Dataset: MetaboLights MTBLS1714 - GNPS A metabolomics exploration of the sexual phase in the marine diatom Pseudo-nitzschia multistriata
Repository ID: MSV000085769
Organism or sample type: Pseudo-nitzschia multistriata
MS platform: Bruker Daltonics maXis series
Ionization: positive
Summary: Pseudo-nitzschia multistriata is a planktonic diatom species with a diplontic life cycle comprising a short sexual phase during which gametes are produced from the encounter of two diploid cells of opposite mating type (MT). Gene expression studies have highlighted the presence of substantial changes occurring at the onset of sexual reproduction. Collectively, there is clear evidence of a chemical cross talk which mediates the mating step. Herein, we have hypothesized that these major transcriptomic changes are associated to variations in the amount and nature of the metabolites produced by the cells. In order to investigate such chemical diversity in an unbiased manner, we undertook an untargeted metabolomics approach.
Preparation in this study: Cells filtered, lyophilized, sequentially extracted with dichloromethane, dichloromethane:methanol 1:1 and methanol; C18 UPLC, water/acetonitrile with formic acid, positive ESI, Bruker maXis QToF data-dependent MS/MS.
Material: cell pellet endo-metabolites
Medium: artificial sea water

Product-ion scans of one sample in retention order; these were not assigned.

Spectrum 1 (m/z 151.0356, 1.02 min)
mass/charge;rel_int
130.017;4
129.020;4
128.019;30
114.988;3
112.006;13
111.010;15
110.009;100
100.024;3
97.989;3
96.988;15
88.991;3
86.993;18
84.011;4
83.015;3
82.014;31
70.980;8
69.983;10
68.982;76
68.016;5
67.020;5
66.019;42

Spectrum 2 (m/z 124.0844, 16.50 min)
mass/charge;rel_int
124.087;100
122.097;22
83.061;5

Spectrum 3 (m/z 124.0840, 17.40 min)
mass/charge;rel_int
124.087;100
122.096;19
83.061;6

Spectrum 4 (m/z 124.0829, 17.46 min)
mass/charge;rel_int
122.097;100
83.061;21

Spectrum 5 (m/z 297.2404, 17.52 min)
mass/charge;rel_int
297.241;100
90.977;31

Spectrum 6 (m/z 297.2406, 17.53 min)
mass/charge;rel_int
297.241;100
90.976;14

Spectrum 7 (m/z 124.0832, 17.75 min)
mass/charge;rel_int
124.087;100
122.097;29
83.060;5

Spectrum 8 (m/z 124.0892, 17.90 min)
mass/charge;rel_int
124.087;100
122.096;29
83.061;7

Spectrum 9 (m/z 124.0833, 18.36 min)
mass/charge;rel_int
124.087;100
122.097;22
83.060;5

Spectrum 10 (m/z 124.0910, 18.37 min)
mass/charge;rel_int
124.087;100
122.096;23
106.065;4
83.060;6

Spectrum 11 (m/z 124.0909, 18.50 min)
mass/charge;rel_int
124.087;100
122.096;20
83.061;4

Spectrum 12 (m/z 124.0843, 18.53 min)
mass/charge;rel_int
124.087;100
122.096;22
83.061;4

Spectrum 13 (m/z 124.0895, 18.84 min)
mass/charge;rel_int
124.087;100
122.096;25
83.060;9
79.054;4

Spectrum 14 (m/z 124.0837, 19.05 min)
mass/charge;rel_int
124.087;100
122.097;24
83.060;5

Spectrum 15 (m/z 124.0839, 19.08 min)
mass/charge;rel_int
124.087;100
122.096;32
83.060;5

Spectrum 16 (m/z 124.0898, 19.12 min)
mass/charge;rel_int
124.087;100
122.096;26
83.061;4

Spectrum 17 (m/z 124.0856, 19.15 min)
mass/charge;rel_int
124.087;100
122.096;25
106.065;3
83.060;5

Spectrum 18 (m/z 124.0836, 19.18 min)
mass/charge;rel_int
124.087;100
122.096;28
83.060;4

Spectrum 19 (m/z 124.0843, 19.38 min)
mass/charge;rel_int
124.087;100
122.096;28
83.061;5
79.054;3

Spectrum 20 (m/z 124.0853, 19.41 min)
mass/charge;rel_int
124.087;100
122.096;29
106.065;4
83.060;6

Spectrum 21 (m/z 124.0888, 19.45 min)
mass/charge;rel_int
124.087;100
122.096;27
83.060;6
77.039;3

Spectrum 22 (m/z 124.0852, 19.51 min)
mass/charge;rel_int
124.087;100
122.096;25
106.066;3
83.061;6
82.065;3

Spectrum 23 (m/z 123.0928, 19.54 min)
mass/charge;rel_int
123.092;100
106.065;9
83.060;20
82.065;10

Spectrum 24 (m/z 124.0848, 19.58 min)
mass/charge;rel_int
124.087;100
122.097;24
83.060;5
79.054;2
77.038;2

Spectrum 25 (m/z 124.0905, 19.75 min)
mass/charge;rel_int
124.087;100
122.096;25
83.060;5
77.038;3

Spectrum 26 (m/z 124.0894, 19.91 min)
mass/charge;rel_int
124.087;100
122.097;30
83.061;5
77.039;3

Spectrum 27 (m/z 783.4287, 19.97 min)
mass/charge;rel_int
783.430;100
555.220;6
226.952;3

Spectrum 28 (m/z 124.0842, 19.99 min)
mass/charge;rel_int
124.087;100
122.097;33
106.065;4
83.061;4

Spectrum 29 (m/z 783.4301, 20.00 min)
mass/charge;rel_int
783.429;100
555.221;6
329.027;4
226.954;2

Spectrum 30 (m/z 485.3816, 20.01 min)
mass/charge;rel_int
485.381;100

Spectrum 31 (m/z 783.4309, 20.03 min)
mass/charge;rel_int
783.431;100
555.220;6
329.027;5
226.951;2

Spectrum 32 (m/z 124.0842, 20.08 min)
mass/charge;rel_int
124.087;100
122.096;27
106.065;3
83.061;6
82.065;3

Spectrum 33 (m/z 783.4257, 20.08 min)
mass/charge;rel_int
783.429;100
555.221;6
329.027;3
270.985;2

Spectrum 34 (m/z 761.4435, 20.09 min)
mass/charge;rel_int
761.447;22
552.253;5
551.250;13
537.438;6
536.437;32
535.433;100
326.237;4
325.236;13
226.952;4

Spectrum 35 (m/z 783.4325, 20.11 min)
mass/charge;rel_int
783.430;100
555.221;6
329.028;5
270.986;2

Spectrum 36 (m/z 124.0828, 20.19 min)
mass/charge;rel_int
122.097;100
83.060;13

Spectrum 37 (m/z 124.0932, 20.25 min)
mass/charge;rel_int
122.096;100
106.065;12
83.060;17
79.054;15

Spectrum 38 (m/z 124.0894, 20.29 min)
mass/charge;rel_int
124.087;100
122.096;27
106.065;3
83.060;6

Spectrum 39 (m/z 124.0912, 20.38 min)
mass/charge;rel_int
124.087;100
122.097;38
106.065;3
83.060;6

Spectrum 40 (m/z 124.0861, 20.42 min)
mass/charge;rel_int
124.087;100
122.097;24
106.065;2
83.060;7

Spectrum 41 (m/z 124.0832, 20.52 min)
mass/charge;rel_int
124.087;100
122.096;30
83.060;4

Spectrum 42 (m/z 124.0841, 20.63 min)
mass/charge;rel_int
124.087;100
122.097;37
106.065;3
83.060;4
64.927;3

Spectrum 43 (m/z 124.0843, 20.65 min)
mass/charge;rel_int
124.087;100
122.097;29
83.061;3
82.065;3
79.054;2

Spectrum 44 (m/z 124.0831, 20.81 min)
mass/charge;rel_int
122.097;100
83.061;24
82.065;8
64.927;6

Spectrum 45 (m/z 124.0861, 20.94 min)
mass/charge;rel_int
124.087;100
122.097;39
106.066;3
83.061;8
79.054;3

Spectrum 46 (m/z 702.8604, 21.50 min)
mass/charge;rel_int
430.914;5
362.928;22
294.940;12
226.952;100
158.965;6
90.977;32

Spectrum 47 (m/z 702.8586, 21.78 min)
mass/charge;rel_int
430.914;5
362.927;23
294.940;7
226.952;100
158.964;4
90.977;36

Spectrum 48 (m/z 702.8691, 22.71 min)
mass/charge;rel_int
430.914;9
362.927;24
294.940;9
227.956;4
226.952;100
158.964;10
90.977;39

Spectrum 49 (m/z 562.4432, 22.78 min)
mass/charge;rel_int
562.444;100
562.399;5
561.397;15

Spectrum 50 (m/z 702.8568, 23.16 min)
mass/charge;rel_int
430.915;9
362.927;26
294.940;9
227.955;5
226.952;100
158.964;8
90.977;41

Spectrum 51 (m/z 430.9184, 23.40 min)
mass/charge;rel_int
429.319;25
227.955;4
226.952;100
158.964;86
90.977;59
